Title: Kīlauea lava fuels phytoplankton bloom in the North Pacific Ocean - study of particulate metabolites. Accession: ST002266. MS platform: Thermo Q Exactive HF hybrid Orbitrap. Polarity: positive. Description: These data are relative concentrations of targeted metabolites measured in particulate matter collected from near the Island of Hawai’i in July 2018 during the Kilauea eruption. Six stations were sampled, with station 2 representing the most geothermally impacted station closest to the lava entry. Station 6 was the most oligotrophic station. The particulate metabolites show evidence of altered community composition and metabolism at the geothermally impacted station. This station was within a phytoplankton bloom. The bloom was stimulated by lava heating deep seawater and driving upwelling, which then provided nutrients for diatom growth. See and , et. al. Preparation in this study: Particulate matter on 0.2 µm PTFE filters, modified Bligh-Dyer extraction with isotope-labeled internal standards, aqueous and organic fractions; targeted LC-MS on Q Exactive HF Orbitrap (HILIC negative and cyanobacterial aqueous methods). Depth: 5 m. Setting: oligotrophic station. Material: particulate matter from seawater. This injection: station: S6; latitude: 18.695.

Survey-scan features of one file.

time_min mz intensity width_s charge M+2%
4.96 390.033 5.4e4 4 - -
4.96 280.075 5.4e4 4 - -
4.96 318.034 5.0e4 4 - -
4.96 203.084 4.9e4 3 - -
4.96 283.065 4.8e4 3 - -
4.96 290.103 4.6e4 4 - -
4.96 328.063 4.3e4 4 - -
4.96 137.112 4.1e4 4 - -
4.96 380.005 3.3e4 4 - -
4.96 160.060 2.1e5 3 2 -
4.96 132.078 9.0e4 3 - -
4.96 317.074 8.6e4 3 - -
4.96 143.066 6.5e4 3 - -
4.96 298.049 6.3e4 4 - -
4.96 292.092 6.2e4 3 - -
4.96 380.025 5.2e4 4 - -
4.96 130.541 4.7e4 2 - -
4.96 399.144 4.4e4 2 - -
4.96 179.089 4.2e4 4 - -
4.96 310.103 3.7e4 3 - -
4.96 139.547 3.7e4 3 - -
4.97 163.579 1.4e5 3 - -
4.97 171.065 7.3e4 3 - -
4.97 198.129 6.8e4 4 - -
4.97 358.043 5.0e4 4 - -
4.97 123.097 3.6e4 4 - -
4.98 305.075 3.6e4 3 - -
4.98 150.552 7.4e4 4 - -
4.99 222.615 4.4e4 3 - -
5.00 124.041 2.3e5 13 - -
5.01 608.386 8.7e4 3 - -
5.01 111.522 4.4e4 5 - -
5.03 158.003 6.6e5 2 - -
5.03 172.996 3.3e4 9 - -
5.04 217.954 3.3e4 22 - -
5.05 156.991 2.5e5 6 - -
5.05 90.507 3.4e4 19 - -
5.06 144.970 3.8e4 5 - -
5.07 95.050 6.7e5 8 - -
5.07 193.974 3.6e4 43 - -
5.07 161.006 3.5e4 80 - -
5.08 158.003 7.2e5 15 - -
5.08 111.021 5.4e5 13 - -
5.08 99.014 4.7e4 15 - -
5.08 622.365 3.8e4 2 - -
5.09 94.546 1.8e5 12 - -
5.10 144.995 3.4e4 27 - -
5.10 120.024 3.0e5 3 - -
5.12 245.138 6.6e4 3 - -
5.13 227.128 3.8e4 3 - -
5.14 156.991 2.2e5 9 - -
5.14 195.081 8.0e4 4 - -
5.15 309.112 7.8e4 3 - -
5.15 222.614 5.4e4 8 - -
5.15 268.086 8.2e4 3 - -
5.15 155.060 7.3e4 3 - -
5.15 175.573 5.6e4 3 - -
5.15 221.060 5.3e4 3 - -
5.15 171.101 5.1e4 1 - -
5.16 189.112 5.5e4 3 - -
5.16 111.522 4.7e4 3 - -
5.17 120.024 2.9e5 52 - -
5.18 173.959 3.6e4 25 - -
5.19 95.050 6.0e5 6 - -
5.19 111.021 4.9e5 2 - -
5.20 652.412 3.5e4 6 - -
5.20 157.086 3.3e4 4 - -
5.20 144.970 3.3e4 12 - -
5.21 111.021 4.6e5 2 - -
5.23 156.991 2.2e5 1 - -
5.24 102.026 6.6e4 2 - -
5.24 111.522 5.2e4 4 - -
5.25 260.001 1.8e5 337 - -
5.28 149.023 3.1e5 26 - -
5.28 99.014 3.9e4 4 - -
5.28 354.033 3.7e4 32 - -
5.29 293.999 6.4e4 22 - -
5.29 188.563 2.5e5 11 - -
5.29 196.550 6.0e4 5 - -
5.30 95.050 8.0e5 6 - -
5.30 102.028 6.8e4 4 - -
5.30 108.023 3.4e4 6 - -
5.30 101.985 9.6e4 387 - -
5.30 167.548 9.4e4 10 - -
5.31 158.003 6.2e5 1 - -
5.31 156.991 2.5e5 5 - -
5.31 202.144 6.0e4 4 - -
5.31 184.133 8.7e4 2 - -
5.31 222.614 5.7e4 10 - -
5.31 111.522 5.1e4 2 - -
5.32 99.014 4.8e4 5 - -
5.32 151.091 4.7e4 2 - -
5.32 119.086 3.4e4 6 - -
5.32 156.138 3.2e4 2 - -
5.33 158.003 6.1e5 3 - -
5.34 188.563 2.2e5 3 - -
5.34 150.085 2.2e5 3 - -
5.34 111.522 4.8e4 2 - -
5.34 151.091 4.7e4 3 - -
5.34 180.574 3.3e4 8 - -
